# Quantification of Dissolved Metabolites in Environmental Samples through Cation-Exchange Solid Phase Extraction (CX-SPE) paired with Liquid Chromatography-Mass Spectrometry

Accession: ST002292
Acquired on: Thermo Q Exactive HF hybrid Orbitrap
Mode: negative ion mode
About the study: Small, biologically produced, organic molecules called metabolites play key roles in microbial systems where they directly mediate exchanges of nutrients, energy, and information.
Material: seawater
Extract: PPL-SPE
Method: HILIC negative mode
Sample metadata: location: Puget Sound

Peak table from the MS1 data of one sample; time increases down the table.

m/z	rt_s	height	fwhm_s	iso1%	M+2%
122.024	35	5.5e4	34	-	-
80.011	36	1.5e5	40	-	-
61.998	36	6.7e4	11	-	-
228.932	36	4.3e4	27	-	-
269.249	36	4.3e4	11	-	-
102.055	37	1.2e5	68	-	-
212.130	37	8.5e4	9	-	-
257.240	37	5.4e4	23	-	-
211.062	37	4.8e4	14	-	-
328.156	37	4.7e4	27	-	-
204.089	38	1.1e5	16	-	-
152.046	38	9.7e4	18	-	-
218.104	38	8.3e4	25	-	-
191.057	38	7.6e4	15	-	-
178.073	38	6.5e4	16	-	-
232.084	38	5.6e4	34	-	-
162.030	38	4.9e4	33	-	-
192.089	38	4.8e4	31	-	-
113.060	38	4.7e4	39	-	-
214.109	38	4.4e4	19	-	-
211.278	39	6.2e4	45	-	-
381.204	40	1.1e5	80	-	-
167.053	43	1.2e5	53	-	-
420.170	43	5.4e4	22	-	-
227.182	44	5.4e4	4	-	-
169.833	45	7.0e4	13	-	-
184.108	45	5.5e4	79	-	-
285.271	45	4.3e4	21	-	-
61.115	45	1.3e5	8	-	-
355.098	45	1.2e5	88	-	-
208.934	45	8.1e4	41	-	-
208.043	45	4.9e4	16	-	-
238.108	47	2.1e5	151	-	-
164.034	47	4.8e4	80	-	-
101.060	47	1.6e5	55	-	-
227.177	47	5.2e4	6	-	-
76.003	48	5.8e4	9	-	-
378.146	48	5.5e4	28	-	-
212.235	48	4.5e4	38	-	-
90.009	49	2.8e5	5	-	-
61.017	49	2.2e5	6	-	-
135.067	49	2.1e5	4	-	-
116.933	49	1.9e5	130	-	-
134.059	49	7.5e4	10	-	-
238.128	49	6.9e4	74	-	-
243.100	49	6.9e4	32	-	-
201.089	49	5.7e4	12	-	-
132.019	49	5.3e4	14	-	-
176.046	49	5.2e4	38	-	-
189.089	49	4.3e4	12	-	-
146.054	50	6.7e4	6	-	-
251.105	50	5.4e4	9	-	-
312.172	50	5.1e4	50	-	-
175.098	50	4.6e4	10	-	-
159.030	50	4.6e4	12	-	-
78.918	50	4.3e4	18	-	-
312.011	51	7.9e4	37	-	-
166.957	51	5.7e4	69	-	-
258.921	51	5.2e4	15	-	-
171.831	51	4.8e4	12	-	-
421.169	52	4.5e4	45	-	-
136.991	54	5.5e4	76	-	-
66.009	55	2.9e5	5	-	-
177.078	55	2.3e5	7	-	-
134.071	55	1.9e5	6	-	-
108.019	55	1.7e5	6	-	-
123.067	55	1.6e5	13	-	-
69.008	55	1.4e5	5	-	-
125.035	55	1.2e5	6	-	-
104.024	55	1.2e5	4	-	-
135.030	55	8.7e4	12	-	-
61.003	55	8.0e4	20	-	-
94.040	55	7.5e4	6	-	-
227.170	55	5.9e4	5	-	-
146.046	55	5.7e4	31	-	-
175.062	56	3.0e5	7	-	-
107.024	56	2.7e5	7	-	-
189.078	56	2.1e5	6	-	-
172.062	56	2.0e5	7	-	-
202.073	56	1.5e5	7	-	-
174.078	56	1.5e5	11	-	-
107.037	56	1.2e5	24	-	-
151.062	56	1.1e5	6	-	-
210.078	56	9.6e4	15	-	-
158.046	56	8.9e4	12	-	-
92.032	56	8.8e4	5	-	-
147.030	56	6.1e4	12	-	-
211.073	56	5.9e4	14	-	-
200.057	56	5.8e4	35	-	-
139.061	56	4.8e4	20	-	-
223.073	56	4.5e4	15	-	-
242.105	56	4.3e4	20	-	-
170.046	56	4.3e4	15	-	-
215.093	56	4.2e4	12	-	-
115.029	57	8.4e4	12	-	-
241.085	57	4.6e4	33	-	-
224.013	60	1.2e5	84	-	-
170.101	61	4.6e4	20	-	-
212.017	62	1.2e5	31	-	-
248.054	62	1.1e5	60	-	-
